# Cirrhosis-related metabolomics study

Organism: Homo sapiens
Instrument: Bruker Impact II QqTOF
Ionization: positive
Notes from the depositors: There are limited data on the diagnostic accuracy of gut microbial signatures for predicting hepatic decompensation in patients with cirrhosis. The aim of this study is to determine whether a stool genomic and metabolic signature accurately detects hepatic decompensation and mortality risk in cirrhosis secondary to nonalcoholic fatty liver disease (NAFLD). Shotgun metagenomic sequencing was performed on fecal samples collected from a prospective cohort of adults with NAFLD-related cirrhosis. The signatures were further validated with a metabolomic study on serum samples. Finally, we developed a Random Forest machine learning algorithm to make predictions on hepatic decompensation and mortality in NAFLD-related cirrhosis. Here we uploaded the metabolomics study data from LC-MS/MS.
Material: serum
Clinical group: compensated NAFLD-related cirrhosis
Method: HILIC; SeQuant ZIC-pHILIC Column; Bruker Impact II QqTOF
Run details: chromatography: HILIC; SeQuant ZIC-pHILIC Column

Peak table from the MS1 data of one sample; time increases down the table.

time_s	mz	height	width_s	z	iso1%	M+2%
1903	328.327	6.4e2	22	-	-	-
1905	113.064	5.2e2	21	-	-	-
1906	241.223	9.9e2	43	-	-	-
1906	344.233	6.3e2	21	-	-	-
1906	171.108	6.0e2	30	-	-	-
1906	758.581	4.2e2	8	-	-	-
1906	123.087	4.1e2	9	-	-	-
1907	282.106	7.4e2	6	-	-	-
1907	281.256	6.9e2	16	-	-	-
1907	393.248	5.9e2	67	-	-	-
1907	340.044	5.9e2	36	-	-	-
1907	137.077	5.1e2	5	-	-	-
1908	229.206	1.1e3	23	-	-	-
1908	339.296	4.5e2	11	-	-	-
1909	428.285	5.6e2	15	-	-	-
1909	255.239	9.1e2	28	-	-	-
1910	295.272	4.3e2	7	-	-	-
1912	255.202	8.5e2	100	-	-	-
1912	311.265	8.1e2	42	-	-	-
1913	110.065	6.7e2	16	-	-	-
1913	300.261	6.5e2	18	-	-	-
1913	344.233	6.3e2	21	-	-	-
1913	696.936	5.1e2	5	-	-	-
1913	181.128	4.6e2	7	-	-	-
1914	239.156	6.5e2	11	-	-	-
1916	227.172	6.1e2	36	-	-	-
1916	129.107	3.5e2	8	-	-	-
1917	347.204	5.5e2	20	-	-	-
1917	213.191	4.7e2	3	-	-	-
1917	325.318	1.3e3	47	-	-	-
1917	758.580	4.9e2	7	-	-	-
1919	364.053	4.7e2	13	-	-	-
1919	342.312	4.6e2	8	-	-	-
1920	345.214	5.8e2	25	-	-	-
1920	328.293	5.3e2	19	-	-	-
1921	216.130	6.6e2	8	-	-	-
1921	210.092	4.9e2	7	-	-	-
1922	251.193	6.3e2	27	-	-	-
1922	238.081	5.3e2	9	-	-	-
1923	286.245	6.0e2	11	-	-	-
1923	144.988	4.1e2	6	-	-	-
1925	113.065	8.4e2	28	-	-	-
1925	115.076	8.2e2	31	-	-	-
1925	109.106	7.4e2	10	-	-	-
1925	347.207	6.3e2	5	-	-	-
1925	281.254	5.1e2	7	-	-	-
1925	300.262	4.5e2	9	-	-	-
1925	199.174	4.3e2	10	-	-	-
1925	253.224	6.1e2	10	-	-	-
1927	153.072	7.7e2	17	-	-	-
1927	159.071	6.7e2	13	-	-	-
1927	115.091	4.4e2	8	-	-	-
1928	295.272	5.4e2	9	-	-	-
1928	428.288	4.8e2	17	-	-	-
1929	419.324	5.7e2	20	-	-	-
1930	420.339	7.9e2	63	-	-	-
1930	199.103	5.7e2	26	-	-	-
1930	344.235	4.1e2	5	-	-	-
1930	225.191	5.9e2	6	-	-	-
1930	347.201	5.3e2	7	-	-	-
1933	154.067	1.0e3	28	-	-	-
1933	152.087	6.4e2	33	-	-	-
1933	95.089	4.2e2	6	-	-	-
1934	325.281	5.9e2	9	-	-	-
1934	123.086	5.8e2	29	-	-	-
1934	183.145	4.4e2	9	-	-	-
1934	185.123	5.6e2	12	-	-	-
1935	313.281	4.3e2	7	-	-	-
1936	433.251	1.0e3	61	-	-	-
1936	329.219	7.7e2	37	-	-	-
1936	391.292	5.8e2	24	-	-	-
1939	342.310	6.5e2	11	-	-	-
1939	115.091	5.7e2	16	-	-	-
1939	314.155	4.5e2	7	-	-	-
1939	682.493	4.2e2	8	-	-	-
1941	128.087	7.6e2	22	-	-	-
1942	241.223	6.9e2	11	-	-	-
1942	328.293	4.6e2	10	-	-	-
1942	171.107	4.4e2	12	-	-	-
1944	345.213	5.9e2	20	-	-	-
1944	213.156	5.2e2	18	-	-	-
1944	348.318	4.7e2	12	-	-	-
1945	239.156	5.5e2	30	-	-	-
1945	360.326	4.9e2	9	-	-	-
1947	141.119	8.8e2	82	-	-	-
1947	240.061	7.1e2	20	-	-	-
1947	325.283	7.0e2	5	-	-	-
1947	340.045	5.6e2	8	-	-	-
1948	339.334	8.2e2	22	-	-	-
1948	340.042	6.4e2	14	-	-	-
1950	265.010	1.5e3	174	-	-	-
1950	163.139	5.3e2	13	-	-	-
1950	244.197	5.1e2	14	-	-	-
1950	159.071	7.2e2	24	-	-	-
1951	110.065	6.3e2	30	-	-	-
1951	89.064	6.0e2	35	-	-	-
1951	561.326	5.3e2	4	-	-	-
1952	428.287	5.1e2	14	-	-	-
1953	309.234	5.9e2	14	-	-	-
1953	723.944	4.8e2	14	-	-	-
